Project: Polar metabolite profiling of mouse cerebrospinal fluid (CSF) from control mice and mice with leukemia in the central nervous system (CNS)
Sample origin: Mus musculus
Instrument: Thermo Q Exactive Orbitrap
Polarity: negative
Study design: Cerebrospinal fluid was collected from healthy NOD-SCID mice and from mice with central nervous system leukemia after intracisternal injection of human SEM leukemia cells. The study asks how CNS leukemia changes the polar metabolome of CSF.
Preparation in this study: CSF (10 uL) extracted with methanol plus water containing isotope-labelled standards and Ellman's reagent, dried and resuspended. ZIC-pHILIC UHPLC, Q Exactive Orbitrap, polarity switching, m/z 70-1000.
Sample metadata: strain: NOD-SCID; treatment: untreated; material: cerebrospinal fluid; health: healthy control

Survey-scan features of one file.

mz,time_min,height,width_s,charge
377.018,10.73,1.9e7,12,1
99.009,10.74,1.0e7,6,-
106.023,10.74,1.0e7,8,-
96.970,10.77,1.8e7,8,-
105.019,10.79,3.3e8,19,-
363.002,10.79,2.6e8,15,1
362.006,10.79,6.5e7,15,-
177.004,10.79,4.8e7,18,1
349.023,10.79,1.1e7,18,-
355.016,10.79,6.3e6,15,-
319.012,10.81,6.7e6,12,1
133.014,10.85,3.4e7,13,1
99.009,10.85,1.0e7,13,-
170.994,10.87,1.8e7,13,1
422.039,10.87,8.9e6,8,1
179.056,10.90,2.7e7,13,1
192.052,10.90,1.4e7,11,1
100.040,10.93,1.0e7,14,-
393.013,10.98,1.5e8,8,1
392.016,10.98,3.7e7,8,-
217.035,10.98,6.7e6,18,1
105.019,11.01,1.6e8,6,-
135.024,11.06,7.0e6,8,-
379.033,11.08,1.3e7,31,-
425.027,11.08,1.6e7,30,1
311.062,11.08,1.0e7,14,1
135.025,11.08,8.0e6,13,-
88.988,11.08,5.8e6,6,-
415.038,11.10,1.3e7,22,1
135.030,11.11,1.3e9,21,-
207.015,11.11,2.8e8,18,1
423.023,11.14,4.9e8,29,1
422.027,11.14,1.1e8,29,-
136.033,11.14,5.9e7,16,-
128.035,11.14,1.6e7,14,-
137.034,11.14,1.3e7,21,-
135.035,11.14,8.8e6,21,-
135.034,11.14,7.4e6,16,-
456.993,11.14,5.5e6,25,1
273.025,11.24,9.8e6,21,-
94.981,11.27,8.0e6,8,-
106.996,11.30,1.3e7,33,-
88.988,11.30,6.3e6,5,-
351.038,11.30,5.1e6,42,-
163.025,11.32,2.3e7,13,-
75.009,11.40,1.1e7,6,-
96.970,11.40,6.3e6,42,-
128.035,11.43,1.5e7,56,-
394.966,11.50,1.3e7,3,1
88.988,11.51,5.8e6,5,-
136.033,11.54,1.4e7,14,-
336.010,11.56,7.4e6,13,-
118.999,11.59,9.8e7,13,1
335.007,11.59,7.3e7,13,-
246.990,11.59,1.8e7,8,1
334.011,11.59,1.8e7,13,-
75.009,11.59,9.1e6,21,-
394.966,11.64,2.9e7,4,1
123.999,11.64,6.7e6,61,1
425.039,11.72,4.1e7,8,1
424.042,11.72,1.0e7,8,-
337.022,11.72,8.5e6,8,1
191.020,11.75,5.7e6,13,1
88.988,11.78,2.4e7,8,-
210.034,11.78,6.6e6,13,-
165.041,11.80,1.6e8,13,1
209.030,11.80,1.0e8,13,-
427.055,11.80,5.3e7,8,1
426.058,11.80,1.3e7,8,-
279.036,11.80,6.0e6,10,-
88.988,11.83,1.7e8,6,-
394.966,11.86,2.7e8,3,1
257.982,11.86,3.4e7,4,-
306.986,11.86,3.1e7,3,1
304.996,11.86,1.3e7,13,1
423.023,11.86,1.1e7,3,1
169.992,11.86,8.8e6,6,-
233.011,11.86,6.1e6,3,1
152.989,11.86,5.3e6,6,-
307.012,11.88,7.4e7,11,1
306.016,11.88,1.9e7,11,-
88.988,11.91,2.5e8,10,1
220.940,11.94,6.7e7,11,1
298.917,11.94,3.3e7,11,-
148.955,11.94,1.5e7,14,-
135.030,11.96,8.2e7,10,-
88.988,12.04,1.8e8,8,-
394.966,12.06,8.9e7,3,1
423.024,12.06,2.5e7,3,1
425.039,12.06,1.1e7,3,1
306.986,12.06,1.0e7,3,1
257.982,12.06,6.5e6,5,-
422.028,12.06,6.1e6,3,-
393.014,12.06,5.3e6,5,-
105.019,12.07,4.5e7,6,-
96.960,12.10,2.8e7,6,-
235.010,12.12,2.9e7,11,1
232.046,12.12,1.0e7,14,1
194.928,12.15,1.7e7,11,-
191.020,12.21,7.8e7,16,1
